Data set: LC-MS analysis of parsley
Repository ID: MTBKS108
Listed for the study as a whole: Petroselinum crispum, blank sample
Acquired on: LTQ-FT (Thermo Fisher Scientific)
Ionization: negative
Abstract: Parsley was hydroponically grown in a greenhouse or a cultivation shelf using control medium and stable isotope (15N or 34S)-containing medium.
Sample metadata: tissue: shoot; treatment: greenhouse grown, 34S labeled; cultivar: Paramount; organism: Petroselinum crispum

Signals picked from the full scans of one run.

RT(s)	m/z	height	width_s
2397	544.204	3.7e4	15
2397	449.167	3.3e4	27
2397	1233.375	2.8e4	11
2397	526.230	2.1e4	37
2397	517.157	1.8e4	15
2397	1039.351	1.7e4	13
2399	519.115	2.5e4	13
2399	695.316	2.2e4	10
2399	553.157	2.0e4	15
2401	477.104	5.0e4	12
2401	649.236	4.8e4	17
2401	665.137	2.5e4	17
2401	1257.302	2.5e4	10
2401	567.266	1.9e4	17
2401	575.162	1.8e4	25
2403	551.178	2.2e4	17
2403	1009.341	1.7e4	19
2405	497.224	5.7e4	21
2405	699.251	3.4e4	13
2405	629.209	2.6e4	13
2407	459.188	8.4e4	25
2407	498.162	7.5e4	15
2409	563.235	3.7e4	22
2409	713.157	1.8e4	15
2411	519.135	8.8e4	15
2411	547.240	7.6e4	13
2411	517.139	5.4e4	15
2411	379.198	5.3e4	13
2411	775.267	2.7e4	13
2414	635.314	9.4e4	13
2416	779.277	4.6e4	20
2416	795.330	3.6e4	16
2416	289.130	3.6e4	18
2416	803.356	2.4e4	16
2416	537.198	2.3e4	16
2416	571.225	2.1e4	13
2418	679.283	2.8e4	16
2418	965.388	2.0e4	13
2420	338.089	4.7e4	20
2420	529.121	3.9e4	18
2420	721.329	3.1e4	13
2420	551.142	3.0e4	13
2420	679.152	2.8e4	13
2420	485.225	2.6e4	13
2420	327.109	2.5e4	18
2420	439.219	2.4e4	16
2420	1187.369	2.2e4	16
2420	595.131	2.1e4	18
2420	457.172	1.9e4	24
2422	1113.367	2.7e4	11
2422	595.225	2.7e4	16
2422	519.115	2.5e4	13
2422	619.261	1.8e4	13
2422	403.162	1.8e4	20
2422	715.340	1.8e4	13
2422	607.189	1.7e4	17
2422	891.387	1.7e4	11
2425	797.345	4.8e4	13
2425	967.404	4.3e4	20
2425	483.115	2.2e4	20
2425	613.215	2.0e4	13
2427	337.151	5.2e4	15
2427	1189.384	4.6e4	13
2427	801.377	4.3e4	11
2427	526.215	2.5e4	28
2427	471.151	2.4e4	13
2427	881.402	1.8e4	11
2427	449.167	1.7e4	41
2429	973.450	6.2e4	13
2431	781.147	8.7e4	15
2431	971.435	3.1e4	17
2431	431.193	2.7e4	19
2431	535.204	2.6e4	32
2431	499.196	1.9e4	15
2433	551.178	4.5e4	19
2435	843.388	2.2e4	14
2435	597.147	2.0e4	15
2435	665.194	1.7e4	19
2439	647.219	8.1e4	15
2439	593.209	4.3e4	45
2439	811.194	3.6e4	15
2439	557.188	1.9e4	15
2439	397.187	1.8e4	17
2439	603.230	1.7e4	15
2439	603.194	1.7e4	15
2442	367.104	2.6e4	17
2442	571.168	1.8e4	17
2442	549.220	1.7e4	49
2444	619.167	6.1e4	15
2444	625.141	5.3e4	15
2444	681.298	4.3e4	15
2444	369.159	3.2e4	15
2444	341.088	2.4e4	11
2446	525.220	6.5e4	17
2448	649.235	7.5e4	15
2448	341.124	3.5e4	7
2448	537.198	3.0e4	18
2448	565.157	2.3e4	15
2450	565.178	9.3e4	22
2450	341.088	6.7e4	13
